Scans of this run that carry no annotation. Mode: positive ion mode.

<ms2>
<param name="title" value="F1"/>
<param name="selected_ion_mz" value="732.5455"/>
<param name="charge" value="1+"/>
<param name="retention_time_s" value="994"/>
<mz>184.013 301.218 629.136 651.426 653.397 671.419 672.256 673.341 676.348 687.634 715.588</mz>
<height>93 5 4 3 3 5 3 3 61 4 100</height>
</ms2>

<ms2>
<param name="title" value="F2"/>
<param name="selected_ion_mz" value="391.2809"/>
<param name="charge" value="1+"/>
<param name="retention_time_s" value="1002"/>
<mz>113.134 148.955 167.041 259.752 261.107 279.116 333.151 350.331 373.351 374.327</mz>
<height>40 93 17 5 22 100 3 4 12 7</height>
</ms2>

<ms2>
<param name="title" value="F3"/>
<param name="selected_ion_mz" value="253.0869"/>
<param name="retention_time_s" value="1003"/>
<mz>138.033 139.054 178.149 180.212 181.198 193.199 194.242 195.111 196.158 197.048 207.227 210.990 235.166 236.182</mz>
<height>23 4 19 4 4 5 4 13 62 6 10 22 100 35</height>
</ms2>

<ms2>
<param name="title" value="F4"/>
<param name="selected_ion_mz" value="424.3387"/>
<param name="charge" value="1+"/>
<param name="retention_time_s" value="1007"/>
<mz>161.087 175.084 179.109 245.136 255.115 263.247 269.111 281.198 295.161 309.209 365.298 379.221 406.309 407.369</mz>
<height>24 25 24 100 19 56 31 20 26 19 56 19 27 31</height>
</ms2>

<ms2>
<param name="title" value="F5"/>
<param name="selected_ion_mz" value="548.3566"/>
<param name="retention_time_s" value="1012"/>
<mz>104.106 184.072 185.075 186.076 530.346 548.358</mz>
<height>4 100 35 23 3 4</height>
</ms2>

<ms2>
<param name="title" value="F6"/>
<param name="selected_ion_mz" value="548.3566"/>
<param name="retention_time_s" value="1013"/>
<mz>184.019 184.997 186.009 528.328 530.344 531.382</mz>
<height>73 33 20 5 100 4</height>
</ms2>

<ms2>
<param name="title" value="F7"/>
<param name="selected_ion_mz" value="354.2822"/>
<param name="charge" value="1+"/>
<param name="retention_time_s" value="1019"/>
<mz>103.049 175.028 309.228 336.302 337.289</mz>
<height>100 65 3 9 35</height>
</ms2>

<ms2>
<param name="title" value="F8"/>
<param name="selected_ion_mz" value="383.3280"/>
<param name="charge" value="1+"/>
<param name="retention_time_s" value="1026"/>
<mz>103.098 163.162 175.185 177.180 193.139 247.280 271.204 287.293 323.151 325.152 332.724 365.235 366.248 367.443</mz>
<height>11 14 15 9 10 61 12 9 18 19 9 100 19 8</height>
</ms2>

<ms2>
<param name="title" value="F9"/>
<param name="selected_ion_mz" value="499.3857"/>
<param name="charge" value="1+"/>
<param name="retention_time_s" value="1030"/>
<mz>124.999 184.072 185.075 186.076 187.080 341.177 467.310</mz>
<height>3 100 48 66 16 3 6</height>
</ms2>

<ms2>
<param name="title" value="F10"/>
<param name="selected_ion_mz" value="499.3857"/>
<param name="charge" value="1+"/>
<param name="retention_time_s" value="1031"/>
<mz>184.033 185.019 186.087 187.161 359.143 390.762 399.931 436.413 439.372 441.190 457.206 479.516 481.350 482.388</mz>
<height>42 34 37 10 7 7 13 5 13 11 8 14 100 19</height>
</ms2>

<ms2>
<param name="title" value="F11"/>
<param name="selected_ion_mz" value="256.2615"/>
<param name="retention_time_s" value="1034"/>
<mz>116.072 138.132 154.135 164.138 174.186 178.190 183.074 198.118 210.182 213.236 238.172 239.103 240.047 247.150</mz>
<height>6 11 5 10 6 6 7 18 11 11 100 67 8 9</height>
</ms2>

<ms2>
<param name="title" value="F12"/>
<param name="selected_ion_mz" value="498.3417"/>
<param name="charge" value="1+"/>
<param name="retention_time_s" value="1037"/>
<mz>104.106 184.072 185.076 186.076 480.333</mz>
<height>6 100 39 31 4</height>
</ms2>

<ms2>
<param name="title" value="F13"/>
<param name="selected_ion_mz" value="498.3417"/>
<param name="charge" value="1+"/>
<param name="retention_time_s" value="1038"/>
<mz>184.028 185.017 186.018 478.344 479.467 480.316</mz>
<height>79 37 28 5 4 100</height>
</ms2>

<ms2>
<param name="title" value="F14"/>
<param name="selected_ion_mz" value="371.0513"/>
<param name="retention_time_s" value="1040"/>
<mz>129.053 147.001 194.940 227.151 241.136 259.087 294.954 311.090 313.059 328.993 353.260 354.239 355.046 362.198</mz>
<height>15 13 19 8 24 54 10 37 7 100 46 20 39 6</height>
</ms2>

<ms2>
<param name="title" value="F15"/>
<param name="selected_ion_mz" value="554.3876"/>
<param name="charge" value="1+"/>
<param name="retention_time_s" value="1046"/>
<mz>183.993 413.279 495.343 496.295 497.253 503.049 509.347 510.212 518.244 536.364 537.433</mz>
<height>8 27 7 100 4 5 14 7 4 29 28</height>
</ms2>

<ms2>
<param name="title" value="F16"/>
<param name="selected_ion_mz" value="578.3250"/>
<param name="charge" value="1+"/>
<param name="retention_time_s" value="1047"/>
<mz>240.075 268.076 321.983 462.258 475.277 488.511 504.197 518.300 519.283 520.362 535.255 560.240 561.286 569.439</mz>
<height>6 7 36 8 6 7 7 100 41 10 31 60 16 6</height>
</ms2>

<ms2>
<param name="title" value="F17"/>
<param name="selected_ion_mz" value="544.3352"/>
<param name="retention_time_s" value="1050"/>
<mz>183.958 359.063 499.318 526.312 527.222</mz>
<height>80 4 12 100 7</height>
</ms2>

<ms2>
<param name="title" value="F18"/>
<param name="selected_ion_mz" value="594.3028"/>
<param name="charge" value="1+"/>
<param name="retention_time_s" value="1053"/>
<mz>184.075 240.121 431.226 475.195 478.329 491.293 520.203 534.277 535.328 542.778 551.316 576.369</mz>
<height>6 3 5 8 11 4 3 100 19 3 4 6</height>
</ms2>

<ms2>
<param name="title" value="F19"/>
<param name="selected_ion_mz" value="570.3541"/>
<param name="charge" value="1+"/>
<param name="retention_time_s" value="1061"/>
<mz>184.027 552.354 553.365</mz>
<height>86 100 15</height>
</ms2>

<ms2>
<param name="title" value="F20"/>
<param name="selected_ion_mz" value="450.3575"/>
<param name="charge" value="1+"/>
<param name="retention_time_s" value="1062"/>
<mz>109.104 123.117 127.085 137.145 271.249 279.204 293.139 307.308 321.161 390.104 391.252 405.326 432.274 433.335</mz>
<height>21 16 58 15 17 25 29 76 25 13 100 82 31 18</height>
</ms2>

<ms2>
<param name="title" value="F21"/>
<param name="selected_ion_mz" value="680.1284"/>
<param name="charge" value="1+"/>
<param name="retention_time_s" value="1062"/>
<mz>104.106 146.981 184.072 185.076 203.006 262.079 313.272 368.045 424.071 459.245 518.317</mz>
<height>15 17 100 13 8 6 8 8 3 37 22</height>
</ms2>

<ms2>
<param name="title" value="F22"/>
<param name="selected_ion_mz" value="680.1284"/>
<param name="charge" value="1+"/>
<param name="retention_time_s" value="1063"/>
<mz>183.937 184.992 423.988 496.293 497.378 518.281 577.245 620.254 621.284 624.344 628.709 661.644 662.475 663.354</mz>
<height>40 6 12 11 6 100 28 12 13 11 17 6 21 9</height>
</ms2>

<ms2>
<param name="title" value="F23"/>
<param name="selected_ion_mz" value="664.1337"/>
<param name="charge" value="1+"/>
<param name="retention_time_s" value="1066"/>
<mz>496.373 518.397 549.556 550.393 551.581 561.288 590.503 606.189 607.417 608.379 629.572 634.107 646.551 647.517</mz>
<height>6 35 9 7 9 29 9 7 24 100 7 7 16 12</height>
</ms2>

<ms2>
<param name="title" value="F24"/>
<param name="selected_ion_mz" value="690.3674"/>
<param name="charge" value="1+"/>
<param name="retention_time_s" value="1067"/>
<mz>184.070 314.997 342.138 496.355 505.412 540.849 583.365 587.226 629.131 630.448 645.764 654.634 672.425 673.390</mz>
<height>9 3 5 100 5 3 6 15 6 3 6 5 15 19</height>
</ms2>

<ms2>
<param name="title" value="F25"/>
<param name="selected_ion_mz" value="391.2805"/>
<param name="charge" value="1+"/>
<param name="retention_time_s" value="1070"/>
<mz>113.046 148.938 166.997 261.067 279.061 373.307 374.193</mz>
<height>35 85 22 21 100 12 5</height>
</ms2>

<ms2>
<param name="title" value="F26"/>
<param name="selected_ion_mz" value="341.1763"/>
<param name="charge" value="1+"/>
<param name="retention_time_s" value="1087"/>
<mz>84.990 97.117 239.130 267.282 281.185 285.333 291.201 296.181 297.124 299.094 309.314 312.290 323.145 324.275</mz>
<height>54 20 100 36 26 20 23 19 16 36 42 39 88 19</height>
</ms2>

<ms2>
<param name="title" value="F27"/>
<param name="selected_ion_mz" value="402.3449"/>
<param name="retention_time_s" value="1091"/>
<mz>85.006 86.018 239.173 240.173 241.259 339.365 341.221 342.232 343.236 344.215 366.257 384.390</mz>
<height>10 4 5 7 8 5 7 60 100 4 3 15</height>
</ms2>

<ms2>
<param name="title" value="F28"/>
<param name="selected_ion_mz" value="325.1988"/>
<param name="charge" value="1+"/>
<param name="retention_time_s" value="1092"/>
<mz>211.064 215.187 233.876 251.157 265.089 267.210 268.137 269.158 280.174 280.980 284.078 289.329 307.217 308.266</mz>
<height>12 6 6 14 44 85 15 22 21 7 7 8 100 11</height>
</ms2>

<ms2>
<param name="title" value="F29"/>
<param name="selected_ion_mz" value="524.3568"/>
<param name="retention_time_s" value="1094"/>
<mz>104.106 184.072 185.075 186.076 506.348 524.360</mz>
<height>9 100 28 20 3 6</height>
</ms2>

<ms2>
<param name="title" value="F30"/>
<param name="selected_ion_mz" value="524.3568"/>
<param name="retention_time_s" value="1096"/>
<mz>183.985 184.964 185.996 478.397 506.333</mz>
<height>79 32 21 4 100</height>
</ms2>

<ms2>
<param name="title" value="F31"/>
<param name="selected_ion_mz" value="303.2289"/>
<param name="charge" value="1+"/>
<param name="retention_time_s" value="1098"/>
<mz>173.081 175.054 177.142 189.096 201.212 207.139 215.124 225.159 243.146 247.256 255.181 257.197 267.175 285.145</mz>
<height>5 13 16 4 9 7 100 4 7 6 4 8 22 58</height>
</ms2>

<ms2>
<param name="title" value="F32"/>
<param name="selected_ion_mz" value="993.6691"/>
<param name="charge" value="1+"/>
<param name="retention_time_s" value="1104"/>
<mz>104.106 105.110 184.072 185.075 186.076 478.326 479.329 480.331 496.336 497.340 498.342</mz>
<height>79 15 100 19 7 8 12 7 39 59 40</height>
</ms2>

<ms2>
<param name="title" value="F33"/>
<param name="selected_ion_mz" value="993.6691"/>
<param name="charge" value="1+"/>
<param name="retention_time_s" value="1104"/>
<mz>478.316 479.305 480.313 496.321 497.323 498.291 498.994 510.348 511.341 512.315 599.433 600.436 601.414</mz>
<height>11 15 9 70 100 68 3 4 6 6 17 32 31</height>
</ms2>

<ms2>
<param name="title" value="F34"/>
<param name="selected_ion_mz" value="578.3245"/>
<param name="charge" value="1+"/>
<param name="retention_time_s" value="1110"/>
<mz>240.055 265.109 265.998 322.031 322.852 488.322 501.376 504.451 518.277 519.212 535.345 560.195 561.106 569.940</mz>
<height>8 5 5 59 4 7 5 4 41 52 8 100 11 9</height>
</ms2>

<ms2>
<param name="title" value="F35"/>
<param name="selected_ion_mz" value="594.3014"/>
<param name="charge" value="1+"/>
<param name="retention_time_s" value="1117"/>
<mz>184.017 431.247 475.263 478.257 534.245 535.246 576.399</mz>
<height>17 3 14 10 100 50 4</height>
</ms2>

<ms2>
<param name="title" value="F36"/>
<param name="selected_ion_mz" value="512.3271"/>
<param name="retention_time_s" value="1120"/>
<mz>104.106 184.072 494.320 512.323</mz>
<height>94 100 12 59</height>
</ms2>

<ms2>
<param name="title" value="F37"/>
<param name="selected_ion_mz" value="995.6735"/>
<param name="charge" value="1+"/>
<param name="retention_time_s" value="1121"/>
<mz>104.106 105.110 124.999 184.072 185.076 186.076 187.080 479.329 480.331 481.335 497.340 498.342 499.345 500.348</mz>
<height>70 21 4 100 32 24 4 4 6 4 8 11 7 3</height>
</ms2>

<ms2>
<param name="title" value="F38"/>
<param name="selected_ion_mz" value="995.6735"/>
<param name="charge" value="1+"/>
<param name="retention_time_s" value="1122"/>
<mz>479.389 480.294 481.396 496.324 497.321 498.315 499.329 500.305 512.460 513.343 600.457 601.548 602.427 603.401</mz>
<height>10 18 11 33 83 100 91 35 7 8 19 36 36 21</height>
</ms2>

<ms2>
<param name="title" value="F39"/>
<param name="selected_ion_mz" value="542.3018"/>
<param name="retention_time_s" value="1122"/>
<mz>184.103 258.063 368.267 381.323 398.332 401.329 410.217 439.779 454.174 465.450 482.446 483.249 524.279 525.404</mz>
<height>20 8 6 16 7 60 6 8 11 8 6 37 100 44</height>
</ms2>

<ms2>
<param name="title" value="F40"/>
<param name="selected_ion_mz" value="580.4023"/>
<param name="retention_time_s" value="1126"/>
<mz>184.011 184.966 240.184 258.233 323.099 324.031 364.327 477.273 520.222 521.361 522.376 523.230 562.409 563.389</mz>
<height>100 4 5 4 5 4 16 6 17 18 46 4 39 4</height>
</ms2>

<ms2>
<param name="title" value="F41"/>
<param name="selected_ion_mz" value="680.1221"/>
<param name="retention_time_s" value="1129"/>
<mz>104.106 184.072 185.075 186.076 459.244 496.337 497.339 518.319</mz>
<height>27 100 18 3 5 18 38 6</height>
</ms2>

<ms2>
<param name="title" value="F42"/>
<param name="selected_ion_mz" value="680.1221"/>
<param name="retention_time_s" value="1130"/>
<mz>184.026 185.018 287.108 424.078 478.556 479.379 495.182 496.337 497.351 518.260 621.500 628.489 662.435 663.374</mz>
<height>100 23 27 24 29 28 17 82 41 75 14 16 62 24</height>
</ms2>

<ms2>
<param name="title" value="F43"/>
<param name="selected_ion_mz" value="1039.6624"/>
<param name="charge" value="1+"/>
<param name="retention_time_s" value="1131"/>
<mz>104.106 146.981 184.072 313.271 339.286 361.269 459.245 485.260 518.317 544.334</mz>
<height>66 74 5 8 35 3 100 49 5 11</height>
</ms2>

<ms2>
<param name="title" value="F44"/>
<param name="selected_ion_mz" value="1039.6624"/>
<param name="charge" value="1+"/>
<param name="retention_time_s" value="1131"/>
<mz>459.254 485.271 518.330 536.385 544.353 625.457</mz>
<height>17 15 85 3 100 7</height>
</ms2>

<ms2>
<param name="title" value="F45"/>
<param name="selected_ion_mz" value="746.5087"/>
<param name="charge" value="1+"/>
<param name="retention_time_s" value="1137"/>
<mz>184.032 315.349 518.317 519.350 547.421 605.577 611.492 641.539 685.487 687.502 688.649 726.549 728.668 729.579</mz>
<height>14 4 13 5 4 16 4 4 5 19 4 5 22 100</height>
</ms2>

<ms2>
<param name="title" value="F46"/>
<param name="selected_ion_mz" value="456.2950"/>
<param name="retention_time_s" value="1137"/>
<mz>155.009 184.072 282.275 313.271 314.274 315.277</mz>
<height>4 8 4 32 22 100</height>
</ms2>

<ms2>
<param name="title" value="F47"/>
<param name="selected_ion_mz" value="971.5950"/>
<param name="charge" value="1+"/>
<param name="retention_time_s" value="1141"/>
<mz>400.335 459.178 496.436 518.293 572.384 910.528 911.317 920.319</mz>
<height>24 5 4 56 5 100 3 4</height>
</ms2>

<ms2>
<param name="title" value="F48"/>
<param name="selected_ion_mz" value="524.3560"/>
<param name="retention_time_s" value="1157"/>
<mz>184.038 185.020 186.041 504.371 506.369 507.466</mz>
<height>33 13 10 4 100 3</height>
</ms2>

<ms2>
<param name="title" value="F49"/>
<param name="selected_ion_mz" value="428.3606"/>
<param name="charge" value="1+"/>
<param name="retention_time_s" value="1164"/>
<mz>266.160 267.262 269.127 270.139 271.166 284.111 285.236 298.134 299.196 318.882 340.968 368.232 369.240 410.267</mz>
<height>10 18 14 35 10 17 15 10 10 32 20 38 100 16</height>
</ms2>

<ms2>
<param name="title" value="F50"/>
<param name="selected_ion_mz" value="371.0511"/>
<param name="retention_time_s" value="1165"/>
<mz>128.987 146.885 195.088 241.209 259.243 295.016 311.183 312.291 313.235 328.970 329.929 353.159 354.247 355.081</mz>
<height>13 7 20 12 29 14 18 4 7 100 6 43 9 18</height>
</ms2>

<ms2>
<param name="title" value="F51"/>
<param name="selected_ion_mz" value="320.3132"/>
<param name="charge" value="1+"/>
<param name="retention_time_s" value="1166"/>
<mz>89.104 96.993 107.024 150.943 153.152 202.188 260.930 262.172 275.085 278.103 279.066 285.217 302.121 303.205</mz>
<height>5 6 64 10 5 5 6 7 100 11 18 6 18 17</height>
</ms2>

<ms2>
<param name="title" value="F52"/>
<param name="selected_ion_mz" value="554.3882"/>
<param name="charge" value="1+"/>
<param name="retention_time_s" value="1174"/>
<mz>184.067 255.302 327.203 413.198 491.342 493.267 494.357 495.332 496.310 509.397 511.308 536.363 537.459 545.063</mz>
<height>6 7 37 10 11 9 9 23 100 29 15 44 46 8</height>
</ms2>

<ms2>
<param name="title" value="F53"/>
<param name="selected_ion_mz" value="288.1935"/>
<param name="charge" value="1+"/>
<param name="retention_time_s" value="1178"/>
<mz>106.086 139.121 177.067 178.069 227.199 231.171 270.242</mz>
<height>100 3 4 13 39 4 4</height>
</ms2>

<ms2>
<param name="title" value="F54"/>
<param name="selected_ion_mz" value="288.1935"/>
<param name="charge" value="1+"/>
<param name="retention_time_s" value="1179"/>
<mz>88.115 106.065 215.182 217.112 226.166 227.224 228.170 229.196 231.063 245.042 256.293 270.174 271.149 272.291</mz>
<height>12 100 6 7 11 47 14 7 7 10 7 25 58 7</height>
</ms2>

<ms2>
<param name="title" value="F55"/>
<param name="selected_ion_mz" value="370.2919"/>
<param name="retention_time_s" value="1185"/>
<mz>116.967 195.035 268.948 310.994 329.005 353.041</mz>
<height>15 100 7 8 8 5</height>
</ms2>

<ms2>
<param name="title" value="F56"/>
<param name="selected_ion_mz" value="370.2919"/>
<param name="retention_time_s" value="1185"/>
<mz>161.113 195.068 227.122 268.955 295.115 311.186 314.190 325.242 327.962 328.990 335.243 352.265 353.246 355.110</mz>
<height>5 37 3 4 9 14 5 6 3 100 4 18 45 4</height>
</ms2>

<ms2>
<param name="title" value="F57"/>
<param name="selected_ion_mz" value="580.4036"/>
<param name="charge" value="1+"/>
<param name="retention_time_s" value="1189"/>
<mz>104.106 184.072 245.147 258.153 307.128 426.369</mz>
<height>39 100 4 6 6 14</height>
</ms2>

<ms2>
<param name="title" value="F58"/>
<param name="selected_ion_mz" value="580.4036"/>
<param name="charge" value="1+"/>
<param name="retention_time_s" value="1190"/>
<mz>184.080 258.238 426.319 437.321 439.348 482.544 504.327 519.236 520.420 521.137 522.475 535.467 562.393 563.295</mz>
<height>43 52 92 9 35 9 10 10 16 21 100 10 45 12</height>
</ms2>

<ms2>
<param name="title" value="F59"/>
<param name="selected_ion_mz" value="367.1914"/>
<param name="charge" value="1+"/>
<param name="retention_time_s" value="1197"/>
<mz>159.157 219.238 255.255 265.329 283.246 293.279 297.204 307.130 309.314 311.267 325.275 331.238 349.320 350.288</mz>
<height>19 16 20 23 35 20 18 61 17 31 19 18 100 37</height>
</ms2>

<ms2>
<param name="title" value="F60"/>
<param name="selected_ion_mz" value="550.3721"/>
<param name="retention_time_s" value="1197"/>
<mz>104.106 184.072 185.076 186.076 532.362 550.376</mz>
<height>5 100 30 21 3 3</height>
</ms2>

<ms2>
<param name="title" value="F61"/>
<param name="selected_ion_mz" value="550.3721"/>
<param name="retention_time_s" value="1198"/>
<mz>183.956 184.941 186.031 409.330 494.250 532.329 533.230</mz>
<height>79 28 21 7 6 100 13</height>
</ms2>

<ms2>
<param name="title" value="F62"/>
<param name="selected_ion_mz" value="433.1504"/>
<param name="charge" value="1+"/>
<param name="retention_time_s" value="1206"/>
<mz>215.068 239.152 271.269 279.050 320.867 321.919 322.852 326.712 335.129 359.187 373.129 377.042 378.078 415.348</mz>
<height>11 12 17 29 63 8 33 18 100 10 8 97 9 18</height>
</ms2>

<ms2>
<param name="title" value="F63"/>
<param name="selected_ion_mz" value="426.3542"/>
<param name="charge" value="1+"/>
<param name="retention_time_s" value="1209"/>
<mz>156.958 181.107 227.047 241.092 247.181 255.108 265.143 269.180 283.150 297.142 311.185 325.274 367.220 368.244</mz>
<height>7 4 4 9 13 14 23 22 25 22 16 5 100 7</height>
</ms2>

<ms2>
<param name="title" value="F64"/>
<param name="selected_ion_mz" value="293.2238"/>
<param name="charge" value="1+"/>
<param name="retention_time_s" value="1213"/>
<mz>124.052 138.059 164.092 178.056 201.152 211.100 221.115 223.049 236.138 237.070 250.189 251.096 275.189 276.211</mz>
<height>12 12 18 11 8 13 100 10 82 11 41 11 15 12</height>
</ms2>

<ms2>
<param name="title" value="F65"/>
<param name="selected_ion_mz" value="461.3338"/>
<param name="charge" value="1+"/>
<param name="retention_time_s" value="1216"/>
<mz>289.065 308.263 313.012 401.216 403.329 415.226 417.073 419.290 425.263 426.291 443.211 444.304 445.081 452.019</mz>
<height>31 43 26 60 28 45 33 59 70 36 100 86 46 47</height>
</ms2>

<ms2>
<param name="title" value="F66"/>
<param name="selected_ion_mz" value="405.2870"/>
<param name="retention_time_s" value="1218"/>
<mz>162.135 270.228 271.231 285.211 285.246 293.224 294.229 295.231 311.235 312.238 313.241 331.250 387.275 405.287</mz>
<height>1 1 2 1 1 2 1 5 3 4 13 2 1 100</height>
</ms2>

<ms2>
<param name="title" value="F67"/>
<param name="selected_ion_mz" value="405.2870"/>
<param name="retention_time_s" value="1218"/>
<mz>228.086 269.159 270.238 271.191 283.200 285.253 293.172 294.179 295.167 311.181 312.201 313.192 331.226 387.233</mz>
<height>4 7 8 14 4 5 15 11 34 27 40 100 10 71</height>
</ms2>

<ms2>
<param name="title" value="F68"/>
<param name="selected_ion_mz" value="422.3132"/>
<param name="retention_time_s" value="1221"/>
<mz>179.184 195.075 313.306 331.316 341.144 359.267 363.303 364.119 377.288 378.410 381.284 404.354 405.327 406.397</mz>
<height>6 20 13 37 10 18 40 7 100 7 6 43 52 9</height>
</ms2>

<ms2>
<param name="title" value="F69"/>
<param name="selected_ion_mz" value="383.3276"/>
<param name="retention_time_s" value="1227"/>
<mz>103.068 151.090 163.204 173.106 175.146 191.174 247.264 261.328 271.208 291.279 323.179 338.248 365.265 366.343</mz>
<height>15 11 19 13 12 11 83 9 9 35 13 12 100 16</height>
</ms2>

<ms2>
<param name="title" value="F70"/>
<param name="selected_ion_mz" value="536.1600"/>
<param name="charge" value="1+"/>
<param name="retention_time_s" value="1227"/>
<mz>104.106 149.044 167.054 184.072 221.082 223.062 225.041 239.093 281.049 299.059 341.015 344.974 359.025 415.034</mz>
<height>5 42 15 23 11 10 4 6 53 100 6 19 17 40</height>
</ms2>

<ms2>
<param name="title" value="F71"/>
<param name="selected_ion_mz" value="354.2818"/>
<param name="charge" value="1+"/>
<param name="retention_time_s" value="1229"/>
<mz>103.067 175.076 294.223 336.346 337.218</mz>
<height>100 75 4 12 48</height>
</ms2>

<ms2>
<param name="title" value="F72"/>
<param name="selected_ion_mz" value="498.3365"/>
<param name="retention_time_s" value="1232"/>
<mz>104.106 105.110 155.009 184.072 185.075 186.076 357.297 480.330 498.343</mz>
<height>65 21 11 100 45 28 30 15 68</height>
</ms2>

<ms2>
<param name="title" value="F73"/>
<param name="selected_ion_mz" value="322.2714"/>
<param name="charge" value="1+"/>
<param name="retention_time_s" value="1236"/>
<mz>95.085 102.961 138.985 165.060 187.147 188.150 202.131 202.166 212.150 220.146 230.160 262.186 280.884 322.269</mz>
<height>2 2 2 2 3 8 5 3 8 3 16 3 2 100</height>
</ms2>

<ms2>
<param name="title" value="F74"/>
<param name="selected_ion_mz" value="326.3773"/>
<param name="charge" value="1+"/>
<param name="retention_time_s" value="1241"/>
<mz>123.111 157.172 175.030 250.974 253.137 254.119 266.140 267.084 268.191 281.235 284.124 291.310 308.320 309.272</mz>
<height>6 6 19 100 11 7 8 25 10 11 13 10 35 53</height>
</ms2>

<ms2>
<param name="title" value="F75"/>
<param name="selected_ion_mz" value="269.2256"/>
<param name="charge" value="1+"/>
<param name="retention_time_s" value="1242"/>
<mz>122.957 135.074 171.091 185.163 199.166 205.246 209.034 215.173 223.195 227.060 233.273 237.233 251.144 252.133</mz>
<height>6 4 3 10 5 5 7 3 7 15 19 8 100 7</height>
</ms2>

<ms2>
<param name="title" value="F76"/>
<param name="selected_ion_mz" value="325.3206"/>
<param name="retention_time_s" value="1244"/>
<mz>193.124 233.051 251.182 265.194 266.043 266.994 268.233 279.175 280.183 281.008 284.196 289.255 307.259 308.224</mz>
<height>7 17 9 39 12 25 10 16 68 12 8 10 100 35</height>
</ms2>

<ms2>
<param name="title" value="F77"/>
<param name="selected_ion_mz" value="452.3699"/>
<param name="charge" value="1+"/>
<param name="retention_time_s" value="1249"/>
<mz>189.161 269.129 273.219 281.241 283.140 291.326 297.174 309.307 323.243 389.310 393.277 407.359 434.252 435.347</mz>
<height>36 31 63 33 43 40 34 37 34 36 47 79 61 100</height>
</ms2>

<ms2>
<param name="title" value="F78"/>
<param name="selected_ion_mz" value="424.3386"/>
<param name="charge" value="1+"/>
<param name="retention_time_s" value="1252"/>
<mz>137.033 197.010 332.200 349.180 350.201 361.215 364.202 365.322 366.303 367.043 379.316 389.276 406.290 407.278</mz>
<height>42 9 13 20 100 35 23 39 9 10 78 11 67 79</height>
</ms2>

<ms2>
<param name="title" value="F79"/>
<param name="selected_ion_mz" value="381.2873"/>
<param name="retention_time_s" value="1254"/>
<mz>204.100 205.091 246.162 247.158 261.233 269.196 270.166 271.186 287.195 288.199 289.207 307.282 361.254 363.242</mz>
<height>7 6 5 7 5 10 9 27 21 28 95 6 5 100</height>
</ms2>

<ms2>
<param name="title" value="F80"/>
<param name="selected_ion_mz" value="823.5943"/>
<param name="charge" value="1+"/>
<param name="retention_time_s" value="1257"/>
<mz>497.438 543.290 544.212 719.502 749.504 763.501 764.666 765.412 787.564 793.435 803.511 805.556 806.520 813.468</mz>
<height>58 39 39 80 100 34 66 25 26 47 20 63 52 21</height>
</ms2>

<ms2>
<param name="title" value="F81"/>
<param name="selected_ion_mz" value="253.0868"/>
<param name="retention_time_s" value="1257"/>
<mz>138.034 156.125 178.163 179.107 193.109 194.055 195.071 196.088 210.833 217.154 221.097 235.126 236.147</mz>
<height>29 3 14 3 11 4 10 54 22 5 6 100 29</height>
</ms2>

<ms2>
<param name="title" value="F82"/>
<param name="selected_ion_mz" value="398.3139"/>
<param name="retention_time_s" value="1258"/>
<mz>100.112 103.075 129.067 139.094 142.070 184.068 312.183 339.250 389.896</mz>
<height>60 65 39 42 46 45 39 100 43</height>
</ms2>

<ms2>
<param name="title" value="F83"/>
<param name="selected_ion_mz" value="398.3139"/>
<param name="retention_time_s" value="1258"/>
<mz>199.055 219.256 225.097 297.239 299.138 300.030 335.077 338.357 339.282 340.231 352.286 353.284 380.270 381.208</mz>
<height>25 7 7 8 100 7 8 8 19 17 6 14 33 40</height>
</ms2>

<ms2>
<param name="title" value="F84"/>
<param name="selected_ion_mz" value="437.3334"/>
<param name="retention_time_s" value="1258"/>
<mz>266.282 284.292 364.259 420.284</mz>
<height>100 32 7 38</height>
</ms2>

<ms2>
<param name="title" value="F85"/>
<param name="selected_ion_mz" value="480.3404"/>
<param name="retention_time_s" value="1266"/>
<mz>104.119 125.054 181.007 183.987 240.061 241.147 273.031 274.061 339.275 417.266 421.280 435.327 462.306 463.509</mz>
<height>77 5 44 16 64 3 7 3 40 7 11 13 100 4</height>
</ms2>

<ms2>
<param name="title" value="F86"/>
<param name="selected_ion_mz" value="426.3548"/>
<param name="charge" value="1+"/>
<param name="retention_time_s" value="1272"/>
<mz>157.001 247.179 255.067 265.166 269.121 283.095 297.096 311.158 325.165 367.248 368.256 381.277 408.262 409.290</mz>
<height>5 11 13 20 20 15 19 14 5 100 7 7 9 5</height>
</ms2>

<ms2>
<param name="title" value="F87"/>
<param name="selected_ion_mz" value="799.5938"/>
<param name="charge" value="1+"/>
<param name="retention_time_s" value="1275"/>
<mz>183.948 482.337 518.228 519.260 591.651 725.538 726.474 738.467 739.561 740.592 741.444 757.448 781.471 782.433</mz>
<height>15 14 19 100 14 30 26 32 36 23 30 15 25 30</height>
</ms2>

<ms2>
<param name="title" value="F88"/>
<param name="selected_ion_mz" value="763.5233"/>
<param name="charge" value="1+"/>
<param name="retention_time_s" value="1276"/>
<mz>157.066 184.072 185.075 383.255 403.260 427.260 459.284 476.297 477.296 483.286 500.297 501.295 689.442 763.524</mz>
<height>1 12 2 1 3 5 3 1 3 3 1 3 1 100</height>
</ms2>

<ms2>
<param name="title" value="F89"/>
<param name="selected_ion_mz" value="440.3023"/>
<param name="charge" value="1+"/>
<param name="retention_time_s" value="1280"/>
<mz>266.282 267.286 268.289 284.293 285.296 286.299 364.257 365.262 366.264 422.290 440.300</mz>
<height>70 41 100 24 15 45 3 4 17 32 24</height>
</ms2>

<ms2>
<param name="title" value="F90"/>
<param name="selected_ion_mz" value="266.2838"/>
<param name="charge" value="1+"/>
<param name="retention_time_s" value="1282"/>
<mz>193.163 194.164 205.164 206.132 207.130 209.151 210.106 222.855 224.062 225.202 238.158 248.212 249.242</mz>
<height>4 12 4 4 12 100 5 7 4 3 3 40 11</height>
</ms2>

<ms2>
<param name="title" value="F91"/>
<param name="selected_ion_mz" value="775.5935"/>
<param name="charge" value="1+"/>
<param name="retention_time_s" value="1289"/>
<mz>419.402 495.176 598.116 621.378 651.870 652.700 671.500 701.504 715.460 716.422 717.558 745.195 757.068 758.606</mz>
<height>13 25 20 13 13 33 16 100 19 17 19 22 29 31</height>
</ms2>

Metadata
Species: Mus musculus
Study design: Lipidomics of mouse lungs during normal postnatal development, comparing post-natal day 7, day 14 and adult animals. Lipid fractions from a modified Folch extraction were analysed by LC-MS/MS.
Strain: C57BL/6J
Method: LC-MS/MS lipidomics, HSS T3 column, Velos Orbitrap, positive mode
Material: lung
Title: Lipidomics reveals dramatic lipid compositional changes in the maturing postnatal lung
